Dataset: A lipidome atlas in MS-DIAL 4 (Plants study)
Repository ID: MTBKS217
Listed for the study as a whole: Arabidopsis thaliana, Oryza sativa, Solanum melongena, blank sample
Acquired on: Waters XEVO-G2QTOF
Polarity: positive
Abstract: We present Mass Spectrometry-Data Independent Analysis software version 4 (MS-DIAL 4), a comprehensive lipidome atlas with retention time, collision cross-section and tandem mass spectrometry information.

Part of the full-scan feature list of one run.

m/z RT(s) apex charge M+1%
799.6519 401 3.8e2 - -
449.3348 402 1.1e3 - -
924.7205 402 7.1e2 - -
171.1520 402 7.0e2 - -
228.1962 402 6.6e2 - -
874.5679 402 5.5e2 - -
1100.8766 402 5.0e2 - -
734.6270 402 4.3e2 - -
1058.8266 403 9.1e2 1 62
367.3321 403 8.0e2 - -
780.5619 403 7.7e2 - -
393.2855 403 5.7e2 - -
668.6059 403 4.8e2 - -
103.1120 403 4.1e2 - -
780.6267 403 3.5e2 - -
646.6073 404 1.7e3 - -
427.3881 404 7.7e2 - -
1074.8531 404 4.8e2 - -
880.6192 404 4.7e2 - -
425.3781 404 3.8e2 - -
738.6930 405 1.9e3 1 56
614.5750 405 9.1e2 - -
866.6709 405 9.1e2 - -
125.1064 405 3.4e2 - -
621.6197 406 2.0e3 - -
886.7455 406 1.5e3 1 73
409.3887 406 1.3e3 - -
551.4306 406 7.9e2 - -
870.6879 406 6.5e2 - -
699.6320 406 5.4e2 - -
914.7726 406 4.7e2 - -
199.1673 406 4.0e2 - -
1073.8641 406 3.5e2 - -
543.4997 406 3.3e2 - -
609.5200 406 1.7e3 - -
626.5457 406 1.6e3 - -
627.5597 406 1.2e3 - -
928.7878 406 8.1e2 - -
693.6300 406 5.5e2 - -
605.5821 406 4.6e2 - -
800.6176 406 4.2e2 - -
128.1087 406 3.9e2 - -
951.7734 406 3.6e2 - -
907.5037 406 3.3e2 - -
640.6256 408 2.2e3 1 48
622.6176 408 1.3e3 - -
710.6488 408 1.3e3 1 54
690.5079 408 6.3e2 - -
645.5845 408 5.1e2 - -
543.4820 408 4.8e2 - -
801.6157 408 4.2e2 - -
765.6156 408 3.1e2 - -
601.5562 409 1.8e3 1 42
151.0986 409 8.9e2 - -
712.6617 409 6.6e2 - -
649.6121 409 6.1e2 - -
167.0362 409 5.3e2 - -
666.6412 409 5.1e2 - -
1464.9821 410 2.3e3 1 83
670.6272 410 1.3e3 - -
111.0935 410 7.1e2 - -
892.5348 410 6.4e2 - -
630.5884 410 6.3e2 - -
671.6426 410 4.8e2 - -
582.5853 410 2.9e2 - -
637.5669 411 2.0e3 - -
149.0245 411 1.5e3 - -
629.5751 411 9.4e2 - -
717.5116 411 3.5e2 - -
708.6366 411 3.5e2 - -
418.2406 412 4.7e2 - -
371.3138 412 4.7e2 - -
759.5733 412 3.6e2 - -
1469.9535 412 3.5e2 - -
758.7124 413 1.7e3 - -
721.6268 413 1.3e3 - -
744.7025 413 1.1e3 - -
737.6008 413 1.1e3 - -
938.7788 413 8.5e2 - -
757.6799 413 8.1e2 - -
730.6829 413 6.9e2 - -
710.4699 413 5.6e2 - -
700.6612 414 2.6e3 - -
425.3791 414 1.8e3 - -
739.6625 414 1.2e3 - -
1465.9772 414 8.5e2 - -
630.5777 414 8.0e2 - -
780.5602 414 7.3e2 - -
688.6350 414 6.6e2 - -
114.0911 414 5.3e2 - -
873.5769 415 1.7e3 - -
663.6090 415 1.7e3 1 46
407.3676 415 1.6e3 - -
177.1653 415 8.0e2 - -
697.6348 415 6.6e2 - -
782.5621 415 5.5e2 - -
778.5225 415 5.3e2 - -
199.1706 415 4.3e2 - -
234.0560 415 3.3e2 - -
715.5115 415 3.3e2 - -
427.3791 415 1.7e3 1 37
654.6142 415 1.4e3 - -
190.9586 415 1.4e3 - -
740.6746 415 1.2e3 - -
580.4644 415 8.1e2 - -
916.7902 415 5.7e2 - -
568.4262 415 5.7e2 - -
660.6244 417 2.5e3 - -
672.6212 417 1.7e3 1 29
758.5649 417 1.1e3 - -
1465.0126 417 1.0e3 - -
637.6058 418 2.7e3 - -
886.7470 418 2.3e3 - -
942.8073 418 1.7e3 - -
676.5970 418 1.5e3 - -
602.5861 418 1.4e3 - -
892.5503 418 6.6e2 - -
895.5595 418 4.3e2 - -
1034.8573 418 4.2e2 - -
579.5088 420 1.2e3 - -
695.6121 420 1.2e3 1 66
595.4847 420 1.1e3 - -
629.5961 420 8.1e2 - -
756.5545 420 7.4e2 1 61
631.5810 420 6.2e2 - -
687.6330 420 5.2e2 - -
111.1156 420 4.9e2 - -
577.5795 420 4.5e2 - -
125.1085 420 3.7e2 - -
649.6461 420 3.5e2 - -
648.6284 421 1.2e3 - -
812.6744 421 9.5e2 - -
649.6151 421 9.5e2 - -
552.4261 421 9.5e2 - -
627.5725 421 8.0e2 - -
444.4025 421 4.9e2 - -
633.5457 421 4.3e2 - -
193.1417 421 3.2e2 - -
645.5913 422 6.1e2 - -
428.3819 422 5.0e2 - -
644.5962 423 1.5e3 - -
907.5342 423 9.4e2 - -
829.6318 423 6.0e2 - -
568.4180 423 4.1e2 - -
631.5943 423 4.1e2 - -
741.6704 423 4.0e2 - -
874.5730 423 4.0e2 - -
642.5864 423 3.6e2 - -
721.6337 423 3.6e2 - -
614.5995 423 3.6e2 - -
279.1596 423 1.2e3 - -
1010.8516 423 1.1e3 1 52
637.6198 423 7.1e2 - -
896.5329 423 5.5e2 - -
838.6899 423 4.9e2 - -
158.1514 423 3.0e2 - -
748.7000 423 2.9e2 - -
610.6101 423 1.9e3 - -
912.7632 423 1.5e3 - -
593.5830 423 1.5e3 - -
894.5357 423 1.1e3 - -
450.3567 423 6.2e2 - -
673.5900 423 4.4e2 - -
1034.8436 423 4.0e2 - -
550.4106 423 3.6e2 - -
1060.8433 423 3.1e2 - -
551.4204 424 1.6e3 - -
1032.8314 424 1.1e3 - -
892.5285 424 7.9e2 - -
876.7017 424 6.5e2 - -
128.1073 424 3.1e2 - -
295.2280 424 2.9e2 - -
847.2894 424 1.7e3 1 29
756.6893 424 1.1e3 1 46
755.6823 424 1.1e3 - -
1032.8518 424 7.9e2 - -
697.6189 424 6.0e2 - -
638.6253 424 5.0e2 - -
778.5276 424 4.9e2 - -
643.5799 424 3.8e2 - -
759.5645 424 3.6e2 - -
753.6560 424 3.2e2 - -
800.7440 425 1.3e3 - -
745.5214 425 1.2e3 - -
846.2942 425 8.9e2 - -
636.6230 425 8.0e2 - -
636.6437 426 2.0e3 - -
1466.9983 426 9.5e2 - -
1011.8313 426 8.3e2 - -
744.5330 426 4.7e2 - -
722.6644 427 2.2e3 1 67
580.4636 427 1.1e3 - -
780.6614 427 7.4e2 - -
792.6023 427 6.5e2 - -
915.7847 427 4.1e2 - -
782.6239 427 3.7e2 - -
191.1804 427 3.2e2 - -
926.7443 427 2.8e2 - -
747.6049 427 2.2e3 - -
1030.8213 427 1.5e3 1 89
